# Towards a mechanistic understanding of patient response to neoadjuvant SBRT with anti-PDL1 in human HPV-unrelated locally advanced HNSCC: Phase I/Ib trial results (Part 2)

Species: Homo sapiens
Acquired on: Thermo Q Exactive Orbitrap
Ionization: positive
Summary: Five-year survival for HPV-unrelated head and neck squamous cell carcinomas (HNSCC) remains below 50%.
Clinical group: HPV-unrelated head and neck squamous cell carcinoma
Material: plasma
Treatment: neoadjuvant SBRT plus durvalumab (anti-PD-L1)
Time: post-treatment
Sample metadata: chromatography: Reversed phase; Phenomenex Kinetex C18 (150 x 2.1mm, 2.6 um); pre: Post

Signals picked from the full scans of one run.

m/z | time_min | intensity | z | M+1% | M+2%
681.501 | 2.46 | 2.4e4 | - | - | -
347.290 | 2.46 | 1.8e4 | - | - | -
137.096 | 2.46 | 1.5e4 | - | - | -
312.325 | 2.46 | 1.5e4 | - | - | -
111.080 | 2.46 | 1.0e4 | - | - | -
734.568 | 2.46 | 7.5e3 | - | - | -
88.067 | 2.46 | 5.7e3 | - | - | -
75.100 | 2.46 | 5.1e3 | - | - | -
72.043 | 2.48 | 4.4e3 | - | - | -
793.052 | 2.48 | 6.4e3 | - | - | -
176.143 | 2.48 | 5.3e3 | - | - | -
675.675 | 2.49 | 8.4e4 | 1 | 47 | 10
321.315 | 2.49 | 3.2e4 | 1 | 30 | -
129.958 | 2.49 | 1.6e4 | - | - | -
186.008 | 2.49 | 9.6e3 | - | - | -
69.069 | 2.49 | 6.5e3 | - | - | -
69.070 | 2.49 | 5.9e3 | - | - | -
112.021 | 2.49 | 5.6e3 | - | - | -
228.232 | 2.50 | 5.2e4 | - | - | -
478.292 | 2.50 | 4.3e4 | 1 | 22 | -
500.273 | 2.50 | 1.6e4 | - | - | -
524.370 | 2.50 | 1.5e4 | - | - | -
360.323 | 2.50 | 1.0e4 | - | - | -
542.323 | 2.50 | 9.4e3 | - | - | -
821.492 | 2.50 | 8.0e3 | - | - | -
71.084 | 2.50 | 5.9e3 | - | - | -
846.500 | 2.50 | 5.0e3 | - | - | -
140.068 | 2.50 | 4.7e3 | - | - | -
144.934 | 2.52 | 6.3e3 | - | - | -
862.507 | 2.52 | 3.6e3 | - | - | -
142.122 | 2.52 | 3.5e3 | - | - | -
132.034 | 2.53 | 5.6e3 | - | - | -
795.067 | 2.53 | 5.2e3 | - | - | -
145.028 | 2.53 | 4.1e3 | - | - | -
102.947 | 2.54 | 1.9e3 | - | - | -
637.304 | 2.54 | 1.6e4 | - | - | -
546.352 | 2.54 | 4.0e3 | - | - | -
91.006 | 2.55 | 3.9e3 | - | - | -
112.519 | 2.55 | 3.0e3 | - | - | -
256.299 | 2.55 | 2.7e3 | - | - | -
838.626 | 2.56 | 4.2e3 | - | - | -
818.563 | 2.56 | 3.4e3 | - | - | -
798.599 | 2.56 | 2.7e3 | - | - | -
754.061 | 2.56 | 2.2e3 | - | - | -
839.511 | 2.57 | 6.1e3 | - | - | -
143.981 | 2.57 | 5.1e3 | - | - | -
807.067 | 2.57 | 4.7e3 | - | - | -
145.023 | 2.57 | 4.6e3 | - | - | -
764.522 | 2.57 | 3.4e3 | - | - | -
548.300 | 2.58 | 8.6e3 | - | - | -
531.273 | 2.58 | 6.2e3 | - | - | -
145.032 | 2.58 | 4.3e3 | - | - | -
100.011 | 2.58 | 2.5e3 | - | - | -
138.102 | 2.58 | 2.3e3 | - | - | -
119.089 | 2.59 | 2.7e3 | - | - | -
280.263 | 2.60 | 3.9e4 | 1 | 23 | -
90.507 | 2.60 | 6.7e3 | - | - | -
568.339 | 2.60 | 4.9e3 | - | - | -
158.986 | 2.60 | 4.9e3 | - | - | -
258.279 | 2.60 | 4.7e3 | - | - | -
158.154 | 2.60 | 3.7e3 | - | - | -
774.541 | 2.60 | 3.3e3 | - | - | -
750.541 | 2.60 | 3.0e3 | - | - | -
863.512 | 2.60 | 3.0e3 | - | - | -
250.177 | 2.60 | 2.9e3 | - | - | -
79.021 | 2.60 | 2.9e3 | - | - | -
226.951 | 2.60 | 2.8e3 | - | - | -
128.107 | 2.60 | 2.5e3 | - | - | -
747.572 | 2.60 | 2.1e3 | - | - | -
133.033 | 2.60 | 2.1e3 | - | - | -
829.554 | 2.61 | 6.1e3 | - | - | -
131.956 | 2.61 | 3.2e3 | - | - | -
468.308 | 2.61 | 3.1e3 | - | - | -
504.307 | 2.61 | 3.0e3 | - | - | -
165.113 | 2.61 | 2.6e3 | - | - | -
141.102 | 2.61 | 2.6e3 | - | - | -
690.562 | 2.61 | 2.3e3 | - | - | -
803.539 | 2.61 | 2.2e3 | - | - | -
282.168 | 2.61 | 1.9e3 | - | - | -
258.979 | 2.61 | 1.7e3 | - | - | -
644.493 | 2.62 | 1.5e4 | - | - | -
874.514 | 2.62 | 7.8e3 | - | - | -
806.061 | 2.62 | 3.1e3 | - | - | -
248.169 | 2.62 | 1.7e3 | - | - | -
600.467 | 2.63 | 1.2e4 | - | - | -
556.441 | 2.63 | 2.4e4 | 1 | 37 | -
324.326 | 2.65 | 2.0e5 | 1 | 24 | 2
512.415 | 2.65 | 4.1e4 | 1 | 31 | -
468.389 | 2.65 | 4.1e4 | 1 | 27 | -
518.323 | 2.65 | 1.8e4 | 1 | 29 | -
473.344 | 2.65 | 1.4e4 | - | - | -
794.565 | 2.65 | 8.5e3 | - | - | -
352.320 | 2.65 | 7.2e3 | - | - | -
837.618 | 2.65 | 6.1e3 | - | - | -
840.519 | 2.65 | 5.1e3 | - | - | -
540.305 | 2.65 | 4.9e3 | - | - | -
408.247 | 2.65 | 4.4e3 | - | - | -
802.535 | 2.65 | 4.0e3 | - | - | -
112.519 | 2.65 | 3.8e3 | - | - | -
856.581 | 2.65 | 3.8e3 | - | - | -
364.357 | 2.65 | 3.7e3 | - | - | -
636.758 | 2.65 | 3.6e3 | - | - | -
420.247 | 2.65 | 3.2e3 | - | - | -
184.069 | 2.65 | 2.6e3 | - | - | -
424.363 | 2.66 | 1.8e4 | 1 | 27 | -
333.334 | 2.66 | 1.5e3 | - | - | -
380.337 | 2.67 | 1.5e4 | - | - | -
84.057 | 2.67 | 1.2e4 | - | - | -
429.318 | 2.67 | 1.2e4 | - | - | -
385.292 | 2.67 | 1.0e4 | - | - | -
228.232 | 2.67 | 3.0e3 | - | - | -
103.095 | 2.67 | 3.0e3 | - | - | -
797.586 | 2.67 | 2.9e3 | - | - | -
148.935 | 2.67 | 2.6e3 | - | - | -
107.070 | 2.67 | 2.5e3 | - | - | -
221.994 | 2.67 | 1.7e3 | - | - | -
341.266 | 2.68 | 5.8e3 | - | - | -
336.310 | 2.68 | 5.3e3 | - | - | -
319.284 | 2.68 | 3.2e3 | - | - | -
98.961 | 2.68 | 3.0e3 | - | - | -
728.557 | 2.68 | 2.3e3 | - | - | -
227.015 | 2.68 | 2.3e3 | - | - | -
143.974 | 2.68 | 2.1e3 | - | - | -
183.010 | 2.69 | 1.4e4 | - | - | -
772.585 | 2.69 | 1.2e4 | - | - | -
689.559 | 2.69 | 7.0e3 | - | - | -
798.537 | 2.69 | 5.5e3 | - | - | -
91.504 | 2.69 | 3.5e3 | - | - | -
822.537 | 2.69 | 3.4e3 | - | - | -
216.922 | 2.69 | 2.7e3 | - | - | -
811.666 | 2.69 | 6.7e3 | - | - | -
203.933 | 2.69 | 4.2e3 | - | - | -
787.665 | 2.69 | 3.1e3 | - | - | -
268.263 | 2.69 | 2.5e3 | - | - | -
142.123 | 2.69 | 2.5e3 | - | - | -
120.102 | 2.69 | 1.6e3 | - | - | -
782.568 | 2.70 | 2.6e5 | 1 | 49 | -
784.583 | 2.70 | 1.3e5 | - | - | -
780.551 | 2.70 | 1.2e5 | 1 | 56 | -
810.600 | 2.70 | 1.2e5 | 1 | 53 | 16
832.582 | 2.70 | 3.2e4 | 1 | 52 | -
544.339 | 2.70 | 2.5e4 | 1 | 29 | -
207.017 | 2.70 | 1.4e4 | - | - | -
835.603 | 2.70 | 9.6e3 | - | - | -
838.509 | 2.70 | 9.2e3 | - | - | -
156.991 | 2.70 | 8.6e3 | - | - | -
566.321 | 2.70 | 6.2e3 | - | - | -
697.525 | 2.70 | 4.2e3 | - | - | -
717.589 | 2.70 | 4.2e3 | - | - | -
848.543 | 2.70 | 4.0e3 | - | - | -
786.655 | 2.70 | 3.7e3 | - | - | -
797.083 | 2.70 | 3.3e3 | - | - | -
857.585 | 2.70 | 3.2e3 | - | - | -
155.154 | 2.70 | 3.0e3 | - | - | -
858.596 | 2.70 | 2.8e3 | - | - | -
444.337 | 2.70 | 2.4e3 | - | - | -
568.339 | 2.71 | 2.5e4 | 1 | 33 | -
676.546 | 2.71 | 8.6e3 | - | - | -
494.323 | 2.71 | 7.3e3 | - | - | -
133.530 | 2.71 | 6.4e3 | - | - | -
590.321 | 2.71 | 5.9e3 | 1 | 45 | -
631.803 | 2.71 | 5.6e3 | - | - | -
706.590 | 2.71 | 4.4e3 | - | - | -
140.996 | 2.71 | 4.4e3 | - | - | -
400.311 | 2.71 | 2.6e3 | - | - | -
835.665 | 2.71 | 2.4e3 | - | - | -
184.017 | 2.71 | 1.8e3 | - | - | -
104.107 | 2.72 | 1.9e4 | - | - | -
94.065 | 2.72 | 4.0e3 | - | - | -
790.622 | 2.73 | 3.8e3 | - | - | -
818.565 | 2.73 | 3.1e3 | - | - | -
112.519 | 2.73 | 3.0e3 | - | - | -
238.003 | 2.73 | 1.9e3 | - | - | -
352.177 | 2.74 | 3.0e3 | - | - | -
658.510 | 2.74 | 1.5e3 | - | - | -
350.326 | 2.75 | 1.5e4 | 1 | 20 | -
399.307 | 2.75 | 1.1e4 | - | - | -
228.007 | 2.75 | 8.8e3 | - | - | -
570.457 | 2.75 | 6.9e3 | - | - | -
107.967 | 2.75 | 6.3e3 | - | - | -
783.068 | 2.75 | 6.1e3 | - | - | -
377.326 | 2.75 | 5.6e3 | - | - | -
614.483 | 2.75 | 4.2e3 | - | - | -
723.540 | 2.75 | 2.9e3 | - | - | -
516.305 | 2.75 | 2.9e3 | - | - | -
850.552 | 2.75 | 2.8e3 | - | - | -
747.572 | 2.75 | 2.6e3 | - | - | -
815.692 | 2.75 | 2.1e3 | - | - | -
814.627 | 2.75 | 1.9e3 | - | - | -
252.174 | 2.75 | 1.8e3 | - | - | -
226.012 | 2.75 | 2.2e4 | - | - | -
526.430 | 2.75 | 9.6e3 | 1 | 36 | -
227.010 | 2.75 | 8.4e3 | - | - | -
113.017 | 2.75 | 7.8e3 | - | - | -
219.976 | 2.75 | 4.3e3 | - | - | -
808.075 | 2.75 | 4.0e3 | - | - | -
429.372 | 2.75 | 3.1e3 | - | - | -
698.528 | 2.75 | 2.5e3 | - | - | -
258.979 | 2.75 | 2.5e3 | - | - | -
221.994 | 2.75 | 2.4e3 | - | - | -
